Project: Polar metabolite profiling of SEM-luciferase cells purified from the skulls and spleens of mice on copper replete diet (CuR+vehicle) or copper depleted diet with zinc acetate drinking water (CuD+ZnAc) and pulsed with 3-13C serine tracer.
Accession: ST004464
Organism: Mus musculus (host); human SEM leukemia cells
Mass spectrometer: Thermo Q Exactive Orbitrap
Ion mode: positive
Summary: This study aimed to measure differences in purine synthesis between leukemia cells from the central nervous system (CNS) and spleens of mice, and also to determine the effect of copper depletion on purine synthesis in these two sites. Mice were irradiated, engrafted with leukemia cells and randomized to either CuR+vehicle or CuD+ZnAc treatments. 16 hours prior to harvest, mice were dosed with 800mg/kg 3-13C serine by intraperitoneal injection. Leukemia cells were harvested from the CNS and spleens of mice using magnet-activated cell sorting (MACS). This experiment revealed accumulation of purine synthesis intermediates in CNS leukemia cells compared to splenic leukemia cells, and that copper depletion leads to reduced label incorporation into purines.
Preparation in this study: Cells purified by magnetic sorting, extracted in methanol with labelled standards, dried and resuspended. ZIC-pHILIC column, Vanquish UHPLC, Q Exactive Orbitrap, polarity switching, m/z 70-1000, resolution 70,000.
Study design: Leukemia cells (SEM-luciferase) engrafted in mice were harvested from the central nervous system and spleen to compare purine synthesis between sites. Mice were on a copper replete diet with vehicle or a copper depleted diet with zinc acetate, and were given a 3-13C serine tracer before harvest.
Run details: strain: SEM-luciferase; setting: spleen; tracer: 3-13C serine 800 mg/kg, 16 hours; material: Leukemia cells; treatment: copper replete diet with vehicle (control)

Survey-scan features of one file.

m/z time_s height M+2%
124.086 4 2.1e6 -
74.096 15 1.9e7 -
74.096 21 1.7e7 -
71.938 22 1.0e6 -
71.938 24 1.1e6 -
71.939 34 1.3e6 -
71.938 34 1.1e6 -
71.939 40 1.3e6 -
74.096 45 1.6e7 -
73.076 53 1.2e6 -
112.086 53 9.2e5 -
98.071 53 8.6e5 -
85.076 53 8.4e5 -
71.939 55 1.2e6 -
71.938 56 9.6e5 -
124.086 62 3.6e6 -
98.071 68 7.1e5 -
71.938 70 1.1e6 -
124.086 75 4.7e6 -
85.076 75 8.6e5 -
74.096 78 1.1e7 -
74.096 84 1.2e7 -
128.953 88 3.9e6 -
124.086 93 8.1e6 -
71.939 95 1.2e6 -
74.096 96 1.1e7 -
144.927 96 8.2e5 -
904.563 100 4.5e6 19
790.531 100 2.3e6 -
788.514 100 2.0e6 -
627.500 100 1.7e6 15
836.514 100 1.4e6 -
909.518 100 1.2e6 21
887.535 100 8.8e5 -
813.516 100 8.4e5 -
880.562 103 8.0e5 -
752.526 104 2.2e6 -
812.513 104 1.4e6 -
724.494 104 1.2e6 27
740.489 104 8.6e5 -
764.489 104 6.1e5 -
772.589 105 8.2e5 -
786.568 106 2.2e7 -
782.537 106 1.7e7 -
810.569 106 1.4e7 25
808.553 106 9.9e6 -
768.521 106 4.2e6 20
834.569 106 3.0e6 -
832.553 106 2.4e6 -
746.572 106 2.2e6 -
830.538 106 2.0e6 -
794.573 106 2.0e6 -
836.584 106 1.5e6 -
742.505 106 1.4e6 -
750.511 106 1.0e6 -
854.539 106 1.0e6 -
780.521 106 8.2e5 -
87.399 106 6.4e5 -
508.934 106 6.2e5 -
760.553 107 2.2e7 14
784.552 107 1.7e7 -
758.537 107 1.5e7 -
806.538 107 6.5e6 -
734.536 107 3.7e6 -
768.558 107 2.3e6 -
744.520 107 2.1e6 -
732.520 107 2.1e6 -
796.589 107 1.5e6 -
756.521 107 1.3e6 -
770.572 107 1.0e6 -
767.508 107 8.1e5 -
720.556 107 7.8e5 -
84.509 107 6.6e5 -
73.076 109 1.3e6 -
137.082 109 6.7e5 -
369.219 110 8.1e5 -
745.560 110 6.7e5 -
311.173 111 4.2e6 -
356.226 111 3.4e6 -
352.144 112 7.5e5 -
393.266 113 1.6e7 -
124.086 113 1.2e7 -
376.240 113 7.3e6 5
703.541 113 5.8e6 17
434.287 113 3.2e6 -
98.071 113 2.6e6 -
735.539 113 1.7e6 -
744.557 113 1.6e6 -
746.534 113 1.1e6 -
340.232 113 8.4e5 -
558.314 113 8.3e5 -
602.340 113 8.0e5 -
380.172 113 7.6e5 -
463.337 113 6.9e5 -
484.355 113 6.8e5 -
421.294 114 9.7e6 4
449.323 114 7.2e6 -
442.011 114 5.4e6 10
468.945 114 4.4e6 -
446.967 114 3.8e6 7
